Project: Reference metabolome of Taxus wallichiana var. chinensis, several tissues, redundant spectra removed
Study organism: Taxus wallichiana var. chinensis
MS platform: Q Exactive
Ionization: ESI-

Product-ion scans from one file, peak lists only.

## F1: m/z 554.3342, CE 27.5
61.988:100,59.014:26

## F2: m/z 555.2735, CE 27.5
105.865:100,158.873:93,399.431:91,104.083:84,52.987:78,54.076:73

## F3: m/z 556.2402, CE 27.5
61.988:100,493.245:90,331.191:78,313.181:59,59.014:9,334.211:8,496.264:8

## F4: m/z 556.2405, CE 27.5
61.988:100,59.014:7

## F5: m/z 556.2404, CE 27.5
61.988:100,334.209:5,358.268:5,493.242:4

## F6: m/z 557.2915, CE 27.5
322.121:100,324.137:22,503.217:18,279.102:17,307.098:13,361.133:7

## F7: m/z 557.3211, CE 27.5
61.988:100,256.236:9,483.317:8,255.233:6,557.322:5

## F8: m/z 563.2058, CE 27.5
503.299:100,59.014:92,563.206:33,559.908:21,199.108:19,107.882:19

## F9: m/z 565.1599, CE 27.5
116.929:100,59.014:9

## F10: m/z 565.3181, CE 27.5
255.233:100,331.192:83,87.045:55,483.273:50,565.318:46,477.266:27,191.108:12,152.996:10,289.181:9,433.275:7,503.315:6

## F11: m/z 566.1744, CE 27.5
137.024:100,93.035:26,299.078:14

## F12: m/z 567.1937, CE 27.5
191.056:100

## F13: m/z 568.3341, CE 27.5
61.988:100

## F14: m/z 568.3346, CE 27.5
61.988:100

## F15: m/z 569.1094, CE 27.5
449.088:100,417.062:94,389.067:26,415.046:12,374.044:9,402.039:8,569.106:6,433.057:5

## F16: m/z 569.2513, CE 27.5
125.097:100,310.644:69,76.972:68,408.562:66,95.840:65,72.418:61,66.412:60,55.964:51

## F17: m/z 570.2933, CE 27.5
61.988:100

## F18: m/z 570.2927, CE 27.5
61.988:100

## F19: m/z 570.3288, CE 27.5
61.988:100,510.340:9

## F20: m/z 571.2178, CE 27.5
59.014:100,181.087:41,535.254:9,121.030:6

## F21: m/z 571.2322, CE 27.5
550.535:100,149.307:100,550.429:94,165.281:91,54.735:71

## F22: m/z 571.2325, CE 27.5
59.014:100,463.566:21,108.919:18,313.360:17,125.098:17,95.933:17

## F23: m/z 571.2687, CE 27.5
374.360:100,267.065:84,121.029:75,396.008:74,121.127:69,315.177:68,112.014:67,81.917:57

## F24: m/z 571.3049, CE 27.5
571.305:100,61.988:79,59.014:11,511.343:7,232.877:6,512.286:5,95.907:5

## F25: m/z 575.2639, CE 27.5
575.265:100,125.025:4,264.313:2,172.818:2,333.084:2,172.066:2,71.014:2

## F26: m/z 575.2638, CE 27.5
575.263:100,125.025:5,353.237:5,122.038:4,328.016:3,399.689:3,167.161:3,175.077:3,81.920:3,84.929:3,176.944:3

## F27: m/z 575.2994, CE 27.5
575.301:100,153.714:62,104.278:57

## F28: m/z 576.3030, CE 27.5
61.988:100,278.221:5

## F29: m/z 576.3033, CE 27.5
61.988:100

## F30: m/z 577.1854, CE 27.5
121.030:100,125.024:35,289.072:19,407.078:15,161.024:12,577.187:12,425.087:10,96.960:4,541.205:4

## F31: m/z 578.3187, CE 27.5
61.988:100,280.236:4

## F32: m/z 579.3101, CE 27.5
253.217:100,303.232:74,429.781:61,360.771:60,309.224:59

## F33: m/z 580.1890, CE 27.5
61.988:100

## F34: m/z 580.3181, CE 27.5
305.249:100,530.325:55,80.965:8

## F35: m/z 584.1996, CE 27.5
61.988:100

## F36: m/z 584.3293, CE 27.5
61.988:100,59.014:6

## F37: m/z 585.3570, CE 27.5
444.015:100,378.267:89,217.881:85,206.217:84,197.049:81

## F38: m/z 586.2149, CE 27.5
61.988:100,484.227:4

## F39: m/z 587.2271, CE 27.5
150.670:100,288.567:96,213.192:87,69.881:86,280.635:86,63.313:85,123.548:85,75.447:81,233.277:81,84.651:78

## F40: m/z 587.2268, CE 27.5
121.029:100,59.014:20,527.287:12,71.014:4

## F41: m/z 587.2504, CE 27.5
121.030:100

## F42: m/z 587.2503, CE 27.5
121.030:100

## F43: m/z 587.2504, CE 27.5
121.030:100,59.014:4

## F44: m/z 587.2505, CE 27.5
121.030:100,59.014:44

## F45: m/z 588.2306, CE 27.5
61.988:100

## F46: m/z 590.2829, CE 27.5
61.988:100

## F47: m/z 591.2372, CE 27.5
121.029:100,106.013:11,150.941:11,529.344:10

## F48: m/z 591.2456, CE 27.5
59.014:100

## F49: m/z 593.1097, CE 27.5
593.109:100,388.059:48,415.046:28,403.082:24,561.083:16,165.019:14,517.056:6,518.069:6,531.072:4,546.063:3,400.023:3

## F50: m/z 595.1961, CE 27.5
595.195:100,121.029:38,59.014:4,135.045:3,137.024:3,121.065:2,84.120:2,69.026:2

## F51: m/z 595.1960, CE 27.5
595.196:100,121.030:25,517.210:3,455.486:3,273.111:3,464.928:3,120.025:2,125.025:2,140.865:2,197.806:2,100.992:2,110.843:2,200.980:2,50.030:2

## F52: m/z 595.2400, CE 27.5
121.029:100,209.046:74,209.081:28,149.061:18,59.014:8

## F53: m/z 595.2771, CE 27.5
59.014:100

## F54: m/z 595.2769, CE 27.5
59.014:100

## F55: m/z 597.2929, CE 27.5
59.014:100

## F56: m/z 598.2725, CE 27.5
61.988:100

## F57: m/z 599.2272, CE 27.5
599.227:100,121.029:22,59.014:12,132.832:4,132.856:4,141.971:4,369.750:3,397.334:3

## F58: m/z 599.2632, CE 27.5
227.108:100,400.177:29,326.140:22,492.279:21,288.695:15,502.488:15,297.698:15,477.366:15,114.938:14,184.079:14,101.040:13

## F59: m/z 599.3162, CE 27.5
599.315:100,59.014:4,146.819:4,62.885:3

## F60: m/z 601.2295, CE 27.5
121.030:100,165.019:6,59.014:5,333.135:5,289.073:5

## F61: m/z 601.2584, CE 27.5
595.061:100,549.613:93,575.075:93,149.876:86,84.024:79

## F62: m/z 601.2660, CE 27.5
121.029:100,305.076:17,59.014:16,177.004:15,165.995:15,211.134:15,496.004:14,441.152:13,407.001:13,86.057:13,59.057:12

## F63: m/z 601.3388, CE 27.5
121.030:100

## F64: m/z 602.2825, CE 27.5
61.988:100,289.072:11,290.075:10,121.029:7,109.029:5,125.024:5

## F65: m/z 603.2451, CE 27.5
121.030:100

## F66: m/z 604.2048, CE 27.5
61.988:100,121.029:4

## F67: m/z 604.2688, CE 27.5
541.281:100,407.244:75,255.066:31,273.077:29,285.207:10,321.244:8,211.076:8

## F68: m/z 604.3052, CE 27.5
61.988:100,604.307:93,59.014:27,570.356:21

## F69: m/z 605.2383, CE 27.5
165.019:100,451.219:91,123.045:68,541.308:58,71.014:56

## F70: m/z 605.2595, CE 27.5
121.030:100,165.020:5

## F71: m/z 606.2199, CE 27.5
61.988:100,121.030:20,122.033:6

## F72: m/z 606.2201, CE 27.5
61.988:100,121.030:17,59.014:6,122.033:5

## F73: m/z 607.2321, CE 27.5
121.030:100,347.914:8,59.991:7,256.966:6,65.956:6,64.931:5

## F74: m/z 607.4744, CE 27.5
303.232:100,409.287:22,395.738:20,126.999:17,123.989:17

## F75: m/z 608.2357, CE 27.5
61.988:100,121.030:6

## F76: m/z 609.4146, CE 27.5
293.212:100,609.414:85,278.113:51,95.050:38,315.193:28,300.028:24,246.124:23,195.139:20,223.134:14,275.202:8,271.025:6

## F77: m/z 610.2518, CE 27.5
59.014:100,179.072:20,197.082:9,301.033:8,405.196:6,209.082:6,300.030:5,149.061:5,194.133:5,247.059:4,255.030:4,381.285:4,77.051:4

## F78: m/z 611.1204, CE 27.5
611.120:100,550.055:29,433.095:21,565.075:18,596.095:14,389.067:13,388.060:11,564.070:4,257.047:4,581.074:4,165.020:3,535.066:3,204.173:3,59.014:3

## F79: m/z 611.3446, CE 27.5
59.014:100,611.347:29,551.322:16,575.156:6,491.300:5,125.025:5,163.003:5,164.012:4,271.061:4

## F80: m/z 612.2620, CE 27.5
116.929:100,116.972:4

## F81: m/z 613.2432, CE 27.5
317.213:100,273.222:10,165.129:9,87.123:9,410.462:8,129.041:7,390.704:7,72.910:7,406.225:7,68.901:7,108.095:7,90.967:6,57.993:6

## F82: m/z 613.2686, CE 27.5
121.030:100,59.014:15

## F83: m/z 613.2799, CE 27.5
430.213:100,554.150:91,485.398:90,471.497:79

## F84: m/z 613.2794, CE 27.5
575.399:100,133.905:83,195.041:81,275.848:81,55.965:79

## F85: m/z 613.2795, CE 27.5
106.055:100,551.282:92,492.835:83,150.929:82,197.028:81,65.977:70,60.969:61

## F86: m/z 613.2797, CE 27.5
59.014:100,297.245:25,454.953:25,389.683:23,73.895:18

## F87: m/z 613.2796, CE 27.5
121.030:100,59.014:85,571.255:25,162.963:21,464.238:20,219.756:20,108.065:19,570.071:17,69.052:15

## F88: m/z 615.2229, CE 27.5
615.222:100,61.988:74,121.029:34,607.179:6,491.893:5,526.493:5,323.183:5,78.040:4,325.009:4

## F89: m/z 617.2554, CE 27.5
323.129:100,280.110:13,308.105:8

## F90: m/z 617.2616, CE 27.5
121.030:100,617.262:45,362.187:20,232.085:19,454.199:17,587.254:15,239.119:15,308.177:12,174.043:9,380.198:5,59.014:5,150.056:4

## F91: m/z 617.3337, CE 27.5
121.030:100
